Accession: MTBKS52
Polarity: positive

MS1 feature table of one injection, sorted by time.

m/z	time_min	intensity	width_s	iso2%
590.522	16.88	4.4e1	4	-
562.503	16.88	3.8e1	8	-
712.619	16.88	1.2e1	5	-
604.549	16.89	5.0e1	4	-
393.281	16.89	4.5e1	4	-
158.969	16.89	3.3e1	9	-
649.607	16.89	3.2e1	8	-
626.582	16.89	2.5e1	5	-
694.678	16.89	2.3e1	4	-
430.889	16.89	2.0e1	8	-
659.569	16.89	1.4e1	4	-
215.125	16.90	3.4e1	6	-
526.509	16.90	3.3e1	4	-
440.938	16.90	1.1e1	3	-
512.488	16.90	3.0e1	4	-
508.457	16.90	2.9e1	3	-
547.456	16.90	2.2e1	6	-
586.497	16.90	2.1e1	3	-
535.461	16.90	2.0e1	2	-
525.485	16.90	1.6e1	7	-
668.578	16.90	1.5e1	5	-
331.200	16.90	1.0e1	5	-
427.265	16.91	4.1e1	5	-
441.276	16.91	4.1e1	5	-
129.993	16.91	3.3e1	6	-
672.601	16.91	2.3e1	4	-
494.447	16.91	2.0e1	5	-
625.578	16.91	1.2e1	3	-
685.601	16.91	9.1e0	4	-
644.567	16.92	3.2e1	4	-
534.467	16.92	2.9e1	6	-
686.612	16.92	2.8e1	6	-
642.561	16.92	2.7e1	4	-
482.447	16.92	2.1e1	5	-
611.618	16.92	1.7e1	5	-
531.323	16.92	1.1e1	5	-
628.530	16.93	2.3e1	7	-
728.648	16.93	1.5e1	6	-
548.488	16.94	3.6e1	8	-
664.627	16.94	3.5e1	11	-
399.285	16.94	2.4e1	4	-
617.543	16.94	2.3e1	7	-
691.635	16.94	1.6e1	2	-
362.918	16.94	1.6e1	3	-
604.545	16.95	4.9e1	3	-
590.527	16.95	4.3e1	4	-
605.537	16.95	3.6e1	3	-
531.418	16.95	1.7e1	4	-
185.117	16.95	9.3e0	5	-
650.620	16.95	3.9e1	7	-
617.522	16.95	1.7e1	5	-
229.138	16.96	3.0e1	5	-
186.147	16.96	1.9e1	3	-
674.610	16.97	2.9e1	3	-
393.283	16.97	2.8e1	3	-
572.482	16.97	2.0e1	5	-
665.622	16.97	1.9e1	5	-
442.291	16.97	1.6e1	3	-
478.416	16.97	1.2e1	5	-
170.093	16.97	8.1e0	5	-
146.984	16.98	2.9e1	8	-
508.445	16.98	2.3e1	5	-
543.420	16.98	1.6e1	4	-
599.495	16.98	1.3e1	5	-
215.121	16.99	3.0e1	3	-
627.503	16.99	1.0e1	3	-
540.513	17.00	4.2e1	10	-
626.520	17.01	2.0e1	4	-
482.436	17.01	1.4e1	5	-
621.401	17.01	3.7e1	10	-
304.293	17.01	1.7e1	5	-
217.105	17.01	1.6e1	4	-
562.498	17.02	3.6e1	3	-
526.500	17.02	3.5e1	5	-
523.464	17.02	2.0e1	7	-
554.526	17.03	4.6e1	21	-
678.636	17.03	3.6e1	5	-
607.558	17.03	3.5e1	5	-
215.126	17.03	2.8e1	4	-
1027.491	17.03	2.8e1	5	-
414.249	17.03	2.4e1	5	-
671.585	17.03	1.1e1	5	-
136.026	17.03	9.5e0	5	-
315.166	17.03	9.1e0	8	-
536.492	17.04	4.0e1	7	-
635.578	17.04	3.7e1	2	-
623.583	17.04	3.6e1	6	-
537.482	17.04	2.3e1	3	-
481.416	17.04	1.5e1	4	-
496.463	17.05	3.6e1	4	-
579.526	17.05	3.1e1	12	-
565.515	17.05	3.0e1	3	-
647.584	17.05	2.5e1	6	-
611.601	17.05	2.3e1	3	-
663.614	17.05	2.2e1	3	-
326.857	17.05	1.2e1	4	-
688.628	17.06	3.2e1	3	-
670.585	17.06	2.6e1	5	-
654.559	17.06	2.4e1	6	-
673.582	17.06	2.0e1	6	-
